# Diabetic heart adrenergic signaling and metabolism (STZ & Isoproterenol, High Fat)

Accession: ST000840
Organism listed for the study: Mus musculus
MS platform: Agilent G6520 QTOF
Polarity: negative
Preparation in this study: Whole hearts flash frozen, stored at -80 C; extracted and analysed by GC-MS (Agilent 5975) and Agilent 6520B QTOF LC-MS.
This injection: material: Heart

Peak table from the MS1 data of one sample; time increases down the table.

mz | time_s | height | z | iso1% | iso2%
286.909 | 225 | 8.2e2 | - | - | -
637.208 | 225 | 8.1e2 | - | - | -
877.948 | 225 | 6.7e2 | - | - | -
111.002 | 226 | 5.9e2 | - | - | -
173.958 | 227 | 7.5e2 | - | - | -
209.072 | 229 | 6.8e2 | - | - | -
227.201 | 230 | 8.1e2 | - | - | -
257.927 | 230 | 7.1e2 | - | - | -
281.248 | 231 | 9.4e2 | - | - | -
130.993 | 231 | 8.0e2 | - | - | -
176.984 | 232 | 7.8e2 | - | - | -
102.976 | 232 | 7.7e2 | - | - | -
134.971 | 233 | 6.5e2 | - | - | -
991.953 | 234 | 1.1e3 | - | - | -
233.043 | 234 | 8.6e2 | - | - | -
210.931 | 234 | 7.3e2 | - | - | -
828.990 | 235 | 6.8e2 | - | - | -
177.043 | 236 | 9.7e2 | - | - | -
332.270 | 236 | 6.2e2 | - | - | -
275.106 | 237 | 8.3e2 | - | - | -
380.976 | 238 | 7.2e2 | - | - | -
330.976 | 240 | 7.1e2 | - | - | -
336.900 | 241 | 6.4e2 | - | - | -
233.045 | 243 | 8.9e2 | - | - | -
480.970 | 243 | 5.9e2 | - | - | -
198.957 | 245 | 9.2e2 | - | - | -
249.034 | 245 | 7.5e2 | - | - | -
180.990 | 245 | 6.5e2 | - | - | -
263.006 | 246 | 5.9e2 | - | - | -
279.230 | 246 | 5.6e2 | - | - | -
233.926 | 247 | 5.7e2 | - | - | -
465.130 | 248 | 9.1e2 | - | - | -
259.921 | 248 | 6.9e2 | - | - | -
134.974 | 249 | 5.7e2 | - | - | -
230.918 | 249 | 5.6e2 | - | - | -
293.178 | 250 | 5.9e2 | - | - | -
367.245 | 251 | 1.1e3 | - | - | -
389.308 | 251 | 8.5e2 | - | - | -
280.986 | 251 | 7.8e2 | - | - | -
253.218 | 251 | 6.8e2 | - | - | -
199.804 | 251 | 5.9e2 | - | - | -
239.130 | 253 | 6.9e2 | - | - | -
138.941 | 253 | 5.6e2 | - | - | -
195.906 | 254 | 1.1e3 | - | - | -
257.925 | 254 | 1.0e3 | - | - | -
120.040 | 254 | 6.0e2 | - | - | -
365.266 | 254 | 5.7e2 | - | - | -
817.580 | 255 | 1.1e3 | - | - | -
210.930 | 255 | 8.7e2 | - | - | -
351.226 | 255 | 7.7e2 | - | - | -
365.260 | 255 | 5.7e2 | - | - | -
330.920 | 256 | 8.4e2 | - | - | -
284.419 | 256 | 6.8e2 | - | - | -
938.994 | 256 | 6.7e2 | 1 | 45 | -
685.611 | 258 | 6.9e2 | - | - | -
430.975 | 259 | 6.8e2 | - | - | -
724.500 | 259 | 5.7e2 | - | - | -
868.603 | 260 | 8.1e2 | - | - | -
648.627 | 260 | 7.3e2 | - | - | -
116.073 | 261 | 8.0e2 | - | - | -
800.617 | 261 | 7.5e2 | - | - | -
235.000 | 261 | 6.4e2 | - | - | -
1010.004 | 262 | 1.0e3 | - | - | -
636.211 | 262 | 8.5e2 | - | - | -
345.094 | 262 | 7.1e2 | - | - | -
111.000 | 262 | 6.6e2 | - | - | -
274.052 | 262 | 6.4e2 | - | - | -
274.056 | 263 | 6.0e2 | - | - | -
210.932 | 264 | 8.4e2 | - | - | -
749.598 | 264 | 6.4e2 | - | - | -
174.060 | 264 | 6.2e2 | - | - | -
407.156 | 265 | 6.8e2 | - | - | -
315.254 | 266 | 8.0e2 | - | - | -
327.029 | 266 | 6.4e2 | - | - | -
1161.992 | 267 | 5.9e2 | - | - | -
208.072 | 269 | 1.2e3 | - | - | -
745.927 | 269 | 5.6e2 | - | - | -
312.912 | 270 | 7.7e2 | - | - | -
152.939 | 270 | 6.2e2 | - | - | -
162.839 | 271 | 9.3e2 | - | - | -
800.623 | 271 | 5.6e2 | - | - | -
272.883 | 272 | 1.1e3 | - | - | -
316.883 | 272 | 7.5e2 | - | - | -
173.960 | 272 | 5.6e2 | - | - | -
465.135 | 273 | 9.8e2 | - | - | -
274.056 | 273 | 5.8e2 | - | - | -
599.234 | 275 | 9.1e2 | - | - | -
330.976 | 275 | 7.0e2 | - | - | -
269.216 | 276 | 1.0e3 | - | - | -
177.042 | 276 | 9.9e2 | - | - | -
519.111 | 276 | 6.1e2 | - | - | -
213.185 | 278 | 1.3e3 | - | - | -
233.043 | 279 | 9.7e2 | - | - | -
134.971 | 279 | 5.8e2 | - | - | -
177.039 | 280 | 7.1e2 | - | - | -
209.068 | 281 | 6.7e2 | - | - | -
171.138 | 282 | 6.6e2 | - | - | -
330.917 | 283 | 9.7e2 | - | - | -
674.483 | 283 | 8.7e2 | - | - | -
130.993 | 284 | 8.5e2 | - | - | -
407.155 | 284 | 7.7e2 | - | - | -
444.136 | 284 | 6.5e2 | - | - | -
603.957 | 284 | 6.0e2 | - | - | -
299.259 | 285 | 9.0e2 | - | - | -
120.037 | 285 | 9.0e2 | - | - | -
153.023 | 285 | 8.4e2 | - | - | -
723.497 | 286 | 9.5e2 | - | - | -
403.195 | 286 | 7.5e2 | - | - | -
316.879 | 286 | 7.5e2 | - | - | -
173.958 | 286 | 6.3e2 | - | - | -
274.053 | 287 | 7.2e2 | - | - | -
329.092 | 287 | 5.9e2 | - | - | -
403.199 | 288 | 7.4e2 | - | - | -
157.121 | 288 | 6.9e2 | - | - | -
293.176 | 288 | 5.9e2 | - | - | -
325.180 | 288 | 5.7e2 | - | - | -
195.811 | 289 | 1.1e3 | - | - | -
280.984 | 289 | 7.3e2 | - | - | -
210.931 | 290 | 8.7e2 | - | - | -
637.208 | 290 | 8.4e2 | - | - | -
711.943 | 290 | 7.7e2 | - | - | -
871.628 | 290 | 5.7e2 | - | - | -
710.622 | 290 | 5.6e2 | - | - | -
249.039 | 291 | 8.9e2 | - | - | -
180.992 | 293 | 7.1e2 | - | - | -
845.606 | 293 | 6.6e2 | - | - | -
336.899 | 293 | 6.3e2 | - | - | -
265.148 | 294 | 1.0e3 | - | - | -
430.976 | 295 | 6.8e2 | - | - | -
241.215 | 295 | 6.1e2 | - | - | -
291.089 | 296 | 1.2e3 | - | - | -
422.230 | 296 | 1.0e3 | - | - | -
193.054 | 296 | 8.0e2 | - | - | -
289.061 | 297 | 1.2e3 | - | - | -
256.237 | 297 | 1.0e3 | - | - | -
177.041 | 299 | 1.0e3 | - | - | -
173.956 | 300 | 6.2e2 | - | - | -
230.985 | 301 | 8.1e2 | - | - | -
272.884 | 303 | 1.1e3 | - | - | -
174.955 | 303 | 6.1e2 | - | - | -
174.060 | 303 | 5.8e2 | - | - | -
329.090 | 303 | 5.7e2 | - | - | -
327.028 | 304 | 7.9e2 | - | - | -
845.614 | 304 | 6.0e2 | - | - | -
230.919 | 304 | 5.9e2 | - | - | -
800.623 | 305 | 6.3e2 | - | - | -
389.308 | 305 | 6.1e2 | - | - | -
345.091 | 306 | 8.4e2 | - | - | -
871.627 | 306 | 5.6e2 | - | - | -
120.039 | 307 | 8.1e2 | - | - | -
647.466 | 307 | 6.8e2 | - | - | -
710.947 | 308 | 6.2e2 | - | - | -
275.107 | 309 | 1.0e3 | - | - | -
185.154 | 309 | 9.5e2 | - | - | -
176.981 | 309 | 7.3e2 | - | - | -
603.962 | 309 | 5.9e2 | - | - | -
600.234 | 312 | 5.8e2 | - | - | -
271.228 | 312 | 5.6e2 | - | - | -
209.070 | 313 | 6.6e2 | - | - | -
686.605 | 313 | 5.6e2 | - | - | -
286.912 | 314 | 9.3e2 | - | - | -
265.027 | 314 | 5.7e2 | - | - | -
380.974 | 316 | 7.9e2 | - | - | -
636.212 | 316 | 6.6e2 | - | - | -
230.988 | 316 | 6.5e2 | - | - | -
263.008 | 316 | 8.2e2 | - | - | -
332.271 | 316 | 6.5e2 | - | - | -
647.464 | 317 | 7.8e2 | - | - | -
290.062 | 317 | 5.7e2 | - | - | -
314.906 | 318 | 6.7e2 | - | - | -
98.952 | 318 | 6.2e2 | - | - | -
325.031 | 319 | 1.1e3 | - | - | -
312.909 | 319 | 9.3e2 | - | - | -
249.041 | 321 | 8.3e2 | - | - | -
637.215 | 321 | 7.0e2 | - | - | -
828.991 | 321 | 6.2e2 | - | - | -
176.985 | 322 | 7.1e2 | - | - | -
132.899 | 323 | 6.2e2 | - | - | -
233.042 | 324 | 1.1e3 | - | - | -
291.089 | 324 | 1.1e3 | - | - | -
850.637 | 324 | 6.0e2 | - | - | -
196.904 | 325 | 8.6e2 | - | - | -
259.923 | 325 | 6.7e2 | - | - | -
519.111 | 326 | 6.5e2 | - | - | -
265.148 | 327 | 8.1e2 | - | - | -
280.984 | 329 | 8.1e2 | - | - | -
407.160 | 329 | 6.1e2 | - | - | -
136.936 | 330 | 1.2e3 | - | - | -
128.035 | 331 | 6.4e2 | - | - | -
291.086 | 333 | 1.0e3 | - | - | -
422.229 | 333 | 8.3e2 | - | - | -
193.053 | 333 | 6.4e2 | - | - | -
102.976 | 335 | 8.1e2 | - | - | -
176.983 | 335 | 8.0e2 | - | - | -
234.998 | 335 | 6.8e2 | - | - | -
389.308 | 336 | 7.5e2 | - | - | -
256.237 | 336 | 7.1e2 | - | - | -
380.977 | 336 | 5.8e2 | - | - | -
406.159 | 337 | 1.0e3 | - | - | -
686.606 | 337 | 6.3e2 | - | - | -
